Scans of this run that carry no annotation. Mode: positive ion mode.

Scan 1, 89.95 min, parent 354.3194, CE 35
> 313.2008=1000
> 331.1281=481
> 336.3342=199
> 295.1736=73

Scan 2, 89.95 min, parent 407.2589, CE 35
> 389.4239=1000
> 298.2862=779
> 239.2375=744
> 211.1945=386
> 349.3240=367
> 275.1180=357
> 299.2628=338
> 221.1614=327
> 305.2098=290
> 331.3510=231
> 155.0682=214
> 253.2390=202
> 195.1535=177
> 169.0498=165

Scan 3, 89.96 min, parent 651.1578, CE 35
> 271.0884=1000
> 519.1920=574
> 272.1465=325
> 520.2664=285
> 633.7206=58
> 565.0911=44
> 433.1096=34
> 633.0577=33
> 566.1594=32
> 403.2343=31
> 475.1297=31

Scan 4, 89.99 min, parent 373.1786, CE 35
> 355.3080=1000
> 354.2914=580
> 326.3396=293
> 345.2057=226
> 120.9667=146
> 337.4130=135
> 273.3067=93
> 283.3034=86
> 344.3689=81
> 251.2201=79
> 225.1835=68
> 290.1993=63
> 229.0567=57
> 237.9919=48

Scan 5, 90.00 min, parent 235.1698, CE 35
> 217.1387=1000
> 189.1345=796
> 175.1537=417
> 121.0229=261
> 179.0700=259
> 119.0373=122
> 141.0094=104
> 125.0411=101
> 136.9964=93
> 147.0327=74
> 161.1427=67
> 207.0770=66
> 199.1353=65
> 133.0251=61

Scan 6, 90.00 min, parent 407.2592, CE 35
> 389.3668=1000
> 239.1432=937
> 298.2523=620
> 221.1075=471
> 349.3165=468
> 211.1298=412
> 209.1571=325
> 275.2868=314
> 365.3531=313
> 265.1852=273
> 245.2005=247
> 307.2997=230
> 233.1822=206
> 195.0945=205

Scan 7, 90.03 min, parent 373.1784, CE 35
> 355.3587=1000
> 354.3524=701
> 273.0734=377
> 326.2603=315
> 120.9731=172
> 337.3716=172
> 327.1112=161
> 323.3701=159
> 229.1894=123
> 252.0713=95
> 356.1950=91
> 203.0437=74
> 338.1816=74
> 302.2124=71

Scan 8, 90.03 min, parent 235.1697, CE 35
> 217.1890=1000
> 189.0669=937
> 175.1733=450
> 121.0393=270
> 179.1057=240
> 125.0334=121
> 137.0018=103
> 119.0075=100
> 140.9767=92
> 133.0597=86
> 199.1632=81
> 147.0168=78
> 207.1839=76
> 193.1541=71

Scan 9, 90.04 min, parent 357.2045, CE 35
> 257.1047=1000
> 315.1721=89
> 339.3744=85
> 338.3369=67
> 333.0471=25

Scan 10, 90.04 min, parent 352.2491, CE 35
> 334.3351=1000
> 311.3226=483
> 278.2665=149
> 275.9053=108
> 269.2562=102
> 251.0354=97
> 206.9102=76
> 294.2143=75
> 157.0791=75
> 268.2596=70
> 158.9429=70
> 160.1206=65
> 316.9007=60
> 209.1342=55

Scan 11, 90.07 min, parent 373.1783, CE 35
> 354.3631=1000
> 355.2784=925
> 326.2587=484
> 327.2068=386
> 273.1460=371
> 280.2909=145
> 291.1021=142
> 151.1632=123
> 341.2631=117
> 311.2111=117
> 363.2088=99
> 231.2446=89
> 345.9455=83
> 255.2185=66

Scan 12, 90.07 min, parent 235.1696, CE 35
> 217.1068=1000
> 189.0134=780
> 175.0759=389
> 121.0302=269
> 179.0835=207
> 118.9641=93
> 125.0437=88
> 133.0426=87
> 137.0093=87
> 141.0478=82
> 207.1439=64
> 199.0792=63
> 147.1054=62
> 165.0393=61

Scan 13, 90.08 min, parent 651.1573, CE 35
> 271.1125=1000
> 519.1966=634
> 433.0477=61
> 565.1931=58
> 475.1617=35
> 403.2173=32
> 632.5500=24
> 633.5416=22

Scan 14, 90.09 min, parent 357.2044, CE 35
> 257.0683=1000
> 339.2402=60
> 338.3544=41
> 315.3818=36

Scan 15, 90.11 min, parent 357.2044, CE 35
> 257.0968=1000
> 339.4135=43
> 315.3035=26

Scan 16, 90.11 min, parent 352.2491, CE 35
> 311.3884=1000
> 334.1787=863
> 333.3766=244
> 206.9632=132
> 219.1586=123
> 335.1165=109
> 251.0233=96
> 212.7979=94
> 126.9695=89
> 231.0725=89
> 202.0896=83
> 240.9799=82
> 329.2300=82
> 222.2172=82

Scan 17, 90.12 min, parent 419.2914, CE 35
> 235.1001=1000
> 318.8573=373
> 207.1468=218
> 401.3474=188
> 217.0941=184
> 363.1661=179
> 148.9896=89
> 410.0237=81
> 338.2477=80
> 189.0798=52
> 400.4221=49
> 361.0910=42
> 217.7693=39
> 337.2544=36

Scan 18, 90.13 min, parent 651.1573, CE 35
> 271.0935=1000
> 519.1702=632
> 433.2219=90
> 565.3062=57
> 475.2219=24

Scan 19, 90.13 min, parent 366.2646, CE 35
> 347.3652=1000
> 348.3650=818
> 235.0977=779
> 266.1461=595
> 216.9966=218
> 207.1721=160
> 189.0894=90
> 349.1910=59
> 248.2065=57
> 322.2673=22
> 324.8956=21
> 351.2342=20

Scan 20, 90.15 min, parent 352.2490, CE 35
> 311.2903=1000
> 334.3284=531
> 329.2521=292
> 293.3192=101
> 234.9602=96
> 229.2469=55
> 217.1597=54
> 250.1731=54
> 215.9977=49

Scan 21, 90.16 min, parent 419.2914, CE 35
> 234.9767=1000
> 217.0887=333
> 401.3294=331
> 318.7607=281
> 363.2138=190
> 207.2065=180
> 189.1958=106
> 199.0988=80
> 377.7871=64
> 357.7015=60
> 360.7028=57
> 383.2845=55
> 410.9775=52
> 149.0317=47

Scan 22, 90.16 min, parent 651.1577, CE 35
> 271.1296=1000
> 519.1291=642
> 433.1732=52
> 565.0940=47
> 475.2498=40
> 633.0109=34

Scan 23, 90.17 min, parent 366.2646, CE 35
> 348.3947=1000
> 347.3397=847
> 266.0965=424
> 235.1227=424
> 217.1026=164
> 207.0828=160
> 322.2683=59
> 325.3260=45
> 189.2008=43
> 268.2437=35
> 306.2772=28
> 296.2207=24
> 151.1469=21

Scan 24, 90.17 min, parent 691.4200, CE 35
> 357.1895=1000
> 529.4070=155
> 257.1797=93
> 673.4473=65
> 511.3924=53
> 588.3373=33
> 645.1597=22

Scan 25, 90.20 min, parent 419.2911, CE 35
> 235.0759=1000
> 217.1827=317
> 207.0435=254
> 318.8419=158
> 401.3366=128
> 400.7157=115
> 189.1610=113
> 363.2960=108
> 175.0894=62
> 345.0165=51
> 396.4877=46
> 149.1766=42
> 254.7965=29
> 305.1992=27

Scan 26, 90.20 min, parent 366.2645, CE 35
> 347.3240=1000
> 348.4194=953
> 235.0068=801
> 266.0781=534
> 217.1979=220
> 207.1409=215
> 189.1437=175
> 248.2115=72
> 307.2518=34
> 146.9412=25
> 149.1339=21
> 194.8159=20
> 323.2498=20

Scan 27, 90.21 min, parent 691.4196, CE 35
> 357.2454=1000
> 529.4785=131
> 257.1553=109
> 673.3917=72
> 501.4970=35
> 511.2998=33
> 672.2374=20

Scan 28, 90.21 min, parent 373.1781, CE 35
> 356.4315=1000
> 355.2912=492
> 279.1556=159
> 333.0846=105
> 299.3182=100
> 312.3182=96
> 174.9881=80
> 364.7108=80
> 160.9492=64
> 345.3580=59
> 280.9589=59
> 162.0512=59
> 180.0312=54
> 153.0998=49

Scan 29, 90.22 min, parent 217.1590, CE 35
> 199.1576=1000
> 175.1008=947
> 157.0853=863
> 161.0450=433
> 173.0118=384
> 189.1526=374
> 159.0981=315
> 119.0314=309
> 145.0116=233
> 147.0544=213
> 171.0319=198
> 133.0858=178
> 121.0414=107
> 143.0156=89

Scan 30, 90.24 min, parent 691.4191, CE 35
> 357.2307=1000
> 673.3906=128
> 529.4888=120
> 257.2181=97
> 672.7274=28
> 602.2750=20

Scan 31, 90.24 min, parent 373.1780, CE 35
> 356.4300=1000
> 245.1965=175
> 314.8364=147
> 359.3973=137
> 293.0022=136
> 273.2930=129
> 330.3538=101
> 121.0844=85
> 274.3114=84
> 138.8774=83
> 353.0737=78
> 278.8976=72
> 331.1662=66
> 303.9718=56

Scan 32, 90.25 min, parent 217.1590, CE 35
> 175.0329=1000
> 199.1259=968
> 156.9989=897
> 160.9971=460
> 173.0996=365
> 189.0654=336
> 119.0469=315
> 159.0462=295
> 146.9820=247
> 171.0892=222
> 133.0664=215
> 145.0861=213
> 121.0546=110
> 143.0551=100

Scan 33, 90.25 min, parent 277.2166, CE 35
> 135.0523=1000
> 179.1316=936
> 259.1873=774
> 149.0674=532
> 235.2411=502
> 241.2557=403
> 221.0802=373
> 120.9165=328
> 163.0806=289
> 231.2122=233
> 195.0957=221
> 106.9051=197
> 161.1705=158
> 175.1151=155

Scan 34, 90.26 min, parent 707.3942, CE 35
> 688.6628=1000
> 641.1032=429
> 648.8769=345
> 678.5276=255
> 558.5733=254
> 501.3998=239
> 689.6088=232
> 568.1824=230
> 586.0090=218
> 563.2255=204
> 492.2375=204
> 610.4940=194
> 654.2501=194
> 543.6965=194

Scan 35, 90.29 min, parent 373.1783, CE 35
> 356.2279=1000
> 355.2019=983
> 274.1635=556
> 343.3850=531
> 338.3275=527
> 311.3627=387
> 328.3258=328
> 273.2847=271
> 286.0009=223
> 260.7093=197
> 228.9871=175
> 327.1057=171
> 119.1396=135
> 172.9944=132

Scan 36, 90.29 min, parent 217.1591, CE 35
> 175.0361=1000
> 199.0813=986
> 157.0156=857
> 161.0183=498
> 173.1085=344
> 189.0634=328
> 159.0273=317
> 119.0684=316
> 147.0133=262
> 145.0097=250
> 171.1025=233
> 133.0612=191
> 121.0235=106
> 130.9809=99

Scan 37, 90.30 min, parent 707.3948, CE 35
> 671.3616=1000
> 493.5033=803
> 578.9121=714
> 689.5606=680
> 511.2988=544
> 675.3994=532
> 543.7518=509
> 544.5294=459
> 647.1686=454
> 507.5182=437
> 596.5955=436
> 315.1652=414
> 648.3586=414
> 644.9779=390

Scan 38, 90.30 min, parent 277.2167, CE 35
> 179.0335=1000
> 135.1028=851
> 259.2516=666
> 149.0803=561
> 241.2813=410
> 235.2012=330
> 163.1125=319
> 121.0052=313
> 161.1004=235
> 221.1981=233
> 195.0953=229
> 107.0041=159
> 92.9630=151
> 159.0323=144

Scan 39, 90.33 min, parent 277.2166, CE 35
> 179.1090=1000
> 135.0892=944
> 259.2213=734
> 149.1037=547
> 235.2031=446
> 120.9628=391
> 241.1990=360
> 221.2462=297
> 163.1213=255
> 92.9659=212
> 161.1516=198
> 137.0126=160
> 231.1895=151
> 195.1622=150

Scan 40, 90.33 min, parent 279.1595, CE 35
> 195.0557=1000
> 261.2185=816
> 84.8826=283
> 221.0696=198
> 94.9043=147
> 235.1856=111
> 135.0119=106
> 191.0632=103
> 167.0470=101
> 219.1734=98
> 205.1413=86
> 260.2815=78
> 193.0940=77
> 163.0653=63

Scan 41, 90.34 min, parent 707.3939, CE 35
> 493.5026=1000
> 663.2778=681
> 692.0995=502
> 377.3308=493
> 635.4745=465
> 544.6429=439
> 357.2116=395
> 418.4778=390
> 689.3553=374
> 492.3497=353
> 620.9394=309
> 341.2670=269
> 362.4097=266
> 279.0698=266

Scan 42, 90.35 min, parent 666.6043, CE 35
> 647.9222=1000
> 610.4852=691
> 295.8842=504
> 648.6171=497
> 612.2017=373
> 652.1141=354
> 393.2292=341
> 424.3154=322
> 463.9601=322
> 471.3510=300
> 645.7755=281
> 646.6222=265
> 416.4134=248
> 255.2243=247

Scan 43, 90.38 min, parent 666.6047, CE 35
> 648.5446=1000
> 610.6799=344
> 482.7995=257
> 599.2109=205
> 595.4329=195
> 459.2114=195
> 554.2264=177
> 329.6846=167
> 372.1266=146
> 647.3074=145
> 324.0942=136
> 535.5244=136
> 413.3795=136
> 634.3284=126

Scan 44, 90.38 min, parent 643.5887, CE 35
> 625.4227=1000
> 606.9890=214
> 597.3727=213
> 531.8085=205
> 612.1055=160
> 585.5552=146
> 584.9258=122
> 470.5236=122
> 579.4762=114
> 479.1160=113
> 616.3804=113
> 313.3560=105
> 355.4360=105
> 203.1178=105

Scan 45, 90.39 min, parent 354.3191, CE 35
> 313.2427=1000
> 331.1012=453
> 336.3220=143
> 295.3442=75

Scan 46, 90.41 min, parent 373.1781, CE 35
> 355.3493=1000
> 354.3604=889
> 272.9888=412
> 326.1270=377
> 327.1718=279
> 337.2928=165
> 279.2098=95
> 357.3313=90
> 295.1853=74
> 344.1932=67
> 149.1495=66
> 263.2284=63
> 342.3066=63
> 341.3591=59

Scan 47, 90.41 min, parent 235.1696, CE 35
> 217.0775=1000
> 189.0460=871
> 179.1110=457
> 175.0899=413
> 120.9362=267
> 141.0339=106
> 125.0499=98
> 133.0077=89
> 137.0126=89
> 199.1359=79
> 118.9646=74
> 207.1494=69
> 161.0698=65
> 193.1277=60

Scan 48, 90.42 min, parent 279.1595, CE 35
> 195.0230=1000
> 261.2492=858
> 84.9202=331
> 221.2045=199
> 166.9618=119
> 243.3021=117
> 94.8736=107
> 149.0545=87
> 191.0043=82
> 135.0837=73
> 235.1216=64
> 193.0580=51
> 163.0421=48
> 233.1509=48

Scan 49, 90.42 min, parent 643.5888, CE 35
> 625.4496=1000
> 611.3372=131
> 349.1472=125
> 624.3315=108
> 531.7610=101
> 569.3600=94
> 439.4797=89
> 299.3094=83
> 473.9448=77
> 449.4042=77
> 484.9107=77
> 408.2942=77
> 441.3941=72
> 571.2255=71

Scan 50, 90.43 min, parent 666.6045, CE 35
> 648.4026=1000
> 610.2081=951
> 649.3343=536
> 620.2198=485
> 604.9861=403
> 534.1606=323
> 622.7651=228
> 534.8852=214
> 617.5003=213
> 607.5285=182
> 634.6612=172
> 568.8124=172
> 301.2839=157
> 651.1190=157

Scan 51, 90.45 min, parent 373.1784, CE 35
> 354.3364=1000
> 355.3028=868
> 326.1650=254
> 327.0837=130
> 337.3344=124
> 279.2173=118
> 273.0580=116
> 363.9975=115
> 299.3000=110
> 340.7451=107
> 280.1368=107
> 277.1608=104
> 313.2682=88
> 245.1860=87

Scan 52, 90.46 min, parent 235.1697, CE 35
> 217.1774=1000
> 189.1759=729
> 179.0843=596
> 175.1167=359
> 121.0210=232
> 125.0648=95
> 137.0013=91
> 199.1527=85
> 141.0691=78
> 133.0695=68
> 119.0254=67
> 193.1672=65
> 147.1152=57
> 207.1799=56

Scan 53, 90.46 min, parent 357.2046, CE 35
> 257.1655=1000
> 339.3672=114
> 315.3846=77
> 338.4088=74
> 247.1705=26

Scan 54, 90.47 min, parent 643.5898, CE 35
> 625.5048=1000
> 569.3763=296
> 356.2615=248
> 409.1644=215
> 607.2971=207
> 608.6368=179
> 347.1843=157
> 565.3321=142
> 292.2622=141
> 290.9376=139
> 480.1475=133
> 487.6791=125
> 612.5063=117
> 481.3385=108

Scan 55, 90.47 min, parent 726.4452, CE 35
> 529.4424=1000
> 707.8939=253
> 708.6722=253
> 673.3571=219
> 691.4767=157
> 297.3000=151
> 608.5904=130
> 511.4177=125
> 681.5524=121
> 709.4506=106
> 655.3447=96
> 552.3294=95
> 547.2985=89
> 628.5208=89

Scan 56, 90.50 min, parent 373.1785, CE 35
> 355.3283=1000
> 354.3576=975
> 326.1838=512
> 273.3241=198
> 120.8703=197
> 309.1895=177
> 356.8034=173
> 251.0121=169
> 345.0675=156
> 341.0018=143
> 253.1808=115
> 136.8730=113
> 313.1978=94
> 221.1064=94

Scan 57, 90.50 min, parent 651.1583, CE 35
> 271.0534=1000
> 519.1149=746
> 565.0748=66
> 433.1118=49
> 475.2311=47
> 403.1727=29
> 633.5445=23

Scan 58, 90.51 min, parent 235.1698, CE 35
> 217.0825=1000
> 189.1562=816
> 179.0904=761
> 175.0697=440
> 121.0330=276
> 137.0223=115
> 133.0158=112
> 140.9726=95
> 199.1082=78
> 125.0701=75
> 207.1436=67
> 165.0777=65
> 161.1105=65
> 147.0815=61

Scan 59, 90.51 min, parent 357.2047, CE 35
> 257.1278=1000
> 339.4159=107
> 315.1831=76
> 247.2093=55
> 316.0851=33
> 321.2936=20

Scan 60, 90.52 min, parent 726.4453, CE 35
> 529.5323=1000
> 691.6299=327
> 673.3904=202
> 511.1857=197
> 708.4284=185
> 547.3189=176
> 431.8121=133
> 307.3320=124
> 689.2081=90
> 460.7158=87
> 707.4814=82
> 696.3652=77
> 559.4445=77
> 501.5405=77

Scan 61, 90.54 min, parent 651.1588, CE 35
> 271.0825=1000
> 519.1672=700
> 565.2098=62
> 433.1757=49
> 475.3043=47
> 403.2977=32
> 633.2755=25
> 501.1993=25

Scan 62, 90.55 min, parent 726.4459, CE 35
> 529.5074=1000
> 511.6783=273
> 708.4199=230
> 707.4382=125
> 691.3262=125
> 709.4302=118
> 461.3542=112
> 401.1797=94
> 437.5253=78
> 501.4025=67
> 365.3207=63
> 491.6955=62
> 535.9527=60
> 357.1043=56

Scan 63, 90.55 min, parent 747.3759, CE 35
> 729.4757=1000
> 728.6462=936
> 605.7094=757
> 687.7883=724
> 724.5071=509
> 507.5191=489
> 701.2843=489
> 711.4009=415
> 587.5536=342
> 519.5114=319
> 688.9741=274
> 509.2661=257
> 626.1951=256
> 679.8915=256

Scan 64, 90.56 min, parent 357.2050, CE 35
> 257.0939=1000
> 339.3053=216
> 338.4012=163
> 247.1084=72
> 333.3425=49

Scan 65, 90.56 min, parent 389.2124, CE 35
> 371.3861=1000
> 343.2333=839
> 249.2479=412
> 279.1784=380
> 251.1949=376
> 265.1870=312
> 329.2614=271
> 355.4181=208
> 353.2872=195
> 237.2473=193
> 315.2477=185
> 277.1907=180
> 347.3914=177
> 253.0847=167

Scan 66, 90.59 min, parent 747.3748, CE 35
> 729.4089=1000
> 701.1856=878
> 605.6346=712
> 728.5839=712
> 507.2570=546
> 679.4100=456
> 475.5268=441
> 715.4739=330
> 526.7470=302
> 661.4905=274
> 609.1594=261
> 309.0332=258
> 399.2231=254
> 413.3876=244

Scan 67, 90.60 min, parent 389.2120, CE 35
> 343.3176=1000
> 371.4254=884
> 249.2576=530
> 265.1551=358
> 251.1559=333
> 279.1718=302
> 329.3112=250
> 361.2555=227
> 353.2484=208
> 370.7643=184
> 267.1749=174
> 347.2951=163
> 247.2589=153
> 136.8887=152

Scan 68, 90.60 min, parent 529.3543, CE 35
> 511.5287=1000
> 437.4435=323
> 223.1845=312
> 455.4490=177
> 419.4449=174
> 493.4932=103
> 283.2299=68
> 229.1478=68
> 353.3875=61
> 501.6707=59
> 485.4232=58
> 261.3035=58
> 251.2887=54
> 445.5179=48

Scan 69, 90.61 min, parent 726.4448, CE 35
> 529.5214=1000
> 530.4822=374
> 709.4227=301
> 547.2844=240
> 691.4334=204
> 461.5593=146
> 441.4324=145
> 677.4694=140
> 383.1710=138
> 511.0591=136
> 646.7722=131
> 307.0096=131
> 577.0407=130
> 692.6102=110

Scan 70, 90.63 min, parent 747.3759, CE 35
> 679.3907=1000
> 605.5657=638
> 728.5975=536
> 729.4387=323
> 643.7696=306
> 659.4682=282
> 547.4251=251
> 507.1397=246
> 475.5137=242
> 645.2723=224
> 724.3496=191
> 730.5477=173
> 706.2561=164
> 512.2858=164

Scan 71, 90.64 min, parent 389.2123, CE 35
> 371.3388=1000
> 343.3233=778
> 249.3006=344
> 251.1924=221
> 265.1950=184
> 253.1999=157
> 355.3867=152
> 305.2011=147
> 361.0906=135
> 353.2255=127
> 329.1625=115
> 237.1542=108
> 279.2567=103
> 315.3574=101

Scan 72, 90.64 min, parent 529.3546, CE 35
> 511.4043=1000
> 223.1484=245
> 437.3884=198
> 419.4335=144
> 455.4984=120
> 171.0695=46
> 187.0317=39
> 301.2423=37
> 473.2043=37
> 439.4866=33
> 333.2706=32
> 307.2072=30
> 211.1415=29
> 161.1834=29

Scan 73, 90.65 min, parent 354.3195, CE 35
> 313.2191=1000
> 331.1238=512
> 336.2860=104
> 295.2736=47
> 256.2368=20

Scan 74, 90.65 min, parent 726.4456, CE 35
> 529.5765=1000
> 708.5519=522
> 530.7039=484
> 461.6976=368
> 691.3885=249
> 524.2373=163
> 595.5455=163
> 465.8246=154
> 690.0933=146
> 512.6695=137
> 325.4056=120
> 375.2458=120
> 301.2432=119
> 686.1126=118

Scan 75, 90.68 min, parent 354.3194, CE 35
> 313.2655=1000
> 331.0830=556
> 336.1975=131
> 295.2826=56
> 128.9946=23

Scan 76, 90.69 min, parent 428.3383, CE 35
> 410.3722=1000
> 138.0444=75
> 156.0307=39
> 379.3402=28
> 392.4025=25

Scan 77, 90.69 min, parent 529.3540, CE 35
> 511.4576=1000
> 437.5026=325
> 223.1959=177
> 493.4412=154
> 283.0875=154
> 419.3145=144
> 455.4029=143
> 401.4577=105
> 297.2233=82
> 501.5499=82
> 457.4017=71
> 227.1496=65
> 469.3934=61
> 224.9473=60

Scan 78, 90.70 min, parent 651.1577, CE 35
> 271.0781=1000
> 272.1723=549
> 519.1539=463
> 520.1543=448
> 493.4163=89
> 633.5981=87
> 476.1836=57
> 565.2256=57
> 566.2708=53
> 434.2633=48
> 634.6340=42
> 475.3044=34
> 433.1346=28
> 494.5536=24

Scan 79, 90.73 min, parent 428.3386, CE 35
> 410.3729=1000
> 138.0857=91
> 156.0848=48
> 392.4351=43
> 362.3675=22
> 272.3293=22

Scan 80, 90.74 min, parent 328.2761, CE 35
> 310.2896=1000
> 309.2280=412
> 250.2586=89
> 214.2516=68
> 128.9971=62
> 142.9733=62
> 249.2292=60
> 155.0713=48
> 213.1446=44
> 227.2112=36
> 228.2014=33
> 141.0596=29
> 291.2343=25
> 145.1214=20

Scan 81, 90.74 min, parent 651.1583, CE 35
> 271.0594=1000
> 519.1439=544
> 520.1815=455
> 272.1139=382
> 633.6002=81
> 565.2170=73
> 433.2538=71
> 493.5072=47
> 566.2131=33
> 403.2291=28
> 634.7033=27
> 434.1539=26

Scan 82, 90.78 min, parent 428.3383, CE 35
> 410.3893=1000
> 137.9839=98
> 392.4310=57
> 156.0627=42
> 314.2357=21

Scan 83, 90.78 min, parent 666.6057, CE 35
> 648.5831=1000
> 633.8027=639
> 621.3459=480
> 649.4027=415
> 625.2027=326
> 622.5550=310
> 610.3300=281
> 620.1827=266
> 554.4340=261
> 553.3859=249
> 357.2585=233
> 395.2586=233
> 608.2485=216
> 653.3167=200

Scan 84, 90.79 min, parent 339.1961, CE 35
> 321.3272=1000
> 241.1557=647
> 203.2005=595
> 149.0361=505
> 255.2242=250
> 177.0858=233
> 303.3718=191
> 163.0647=169
> 257.2188=164
> 283.1436=148
> 215.1157=122
> 189.1725=111
> 311.0633=78
> 243.2184=70

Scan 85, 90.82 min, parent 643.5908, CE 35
> 625.4742=1000
> 607.5174=200
> 593.9798=185
> 627.7535=173
> 629.5840=167
> 626.4351=120
> 545.5954=116
> 599.8442=108
> 555.0212=104
> 384.9962=103
> 602.1292=102
> 429.2327=98
> 534.6467=98
> 614.1996=93

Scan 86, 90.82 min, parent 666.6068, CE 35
> 648.3851=1000
> 610.2602=751
> 650.6810=556
> 636.4993=319
> 644.4435=315
> 445.3640=304
> 381.1086=303
> 333.3506=289
> 421.8252=259
> 410.1058=244
> 619.9980=244
> 342.0558=243
> 189.1097=228
> 633.2288=228

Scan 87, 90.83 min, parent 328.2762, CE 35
> 310.3242=1000
> 309.3458=275
> 282.2773=91
> 213.1387=45
> 292.3638=44
> 228.1611=33
> 297.1932=31
> 128.9922=31
> 96.9413=26
> 130.9687=25
> 227.2231=22
> 183.1320=22
> 156.0986=21
> 142.9630=20

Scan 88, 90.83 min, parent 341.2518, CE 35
> 323.3728=1000
> 305.3322=67
> 322.7579=60
> 173.0113=47
> 169.0232=44
> 120.9736=35
> 285.2919=27
> 247.2762=27
> 186.9624=26
> 299.2298=25
> 211.1670=24
> 148.9857=23
> 143.0093=22
> 295.3221=21

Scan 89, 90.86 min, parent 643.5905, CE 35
> 625.5009=1000
> 551.2770=353
> 483.2714=318
> 525.3667=294
> 545.5449=237
> 626.3004=212
> 394.0290=189
> 528.8653=189
> 390.0206=177
> 424.1362=177
> 491.7241=166
> 611.4349=154
> 623.2565=154
> 255.9663=143

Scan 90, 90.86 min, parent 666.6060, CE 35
> 648.5967=1000
> 647.9739=743
> 630.8322=469
> 657.5261=366
> 557.3772=327
> 369.1880=307
> 608.5547=306
> 644.0897=299
> 634.5724=270
> 605.5113=267
> 499.9242=238
> 610.9203=238
> 622.4003=238
> 461.4376=194

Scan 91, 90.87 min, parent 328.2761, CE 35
> 310.2725=1000
> 309.2539=468
> 250.2838=82
> 214.2153=59
> 228.1359=59
> 129.0082=55
> 282.3390=48
> 227.1198=47
> 143.0592=43
> 213.1077=41
> 292.2396=33
> 154.9689=33
> 281.1880=30
> 140.9710=27

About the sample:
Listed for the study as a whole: Petroselinum crispum, blank sample
Instrument: LTQ-FT (Thermo Fisher Scientific)
Run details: treatment: cultivation shelf grown, 34S labeled; cultivar: Paramount; organism: Petroselinum crispum; tissue: shoot
Title: LC-MS analysis of parsley
Accession: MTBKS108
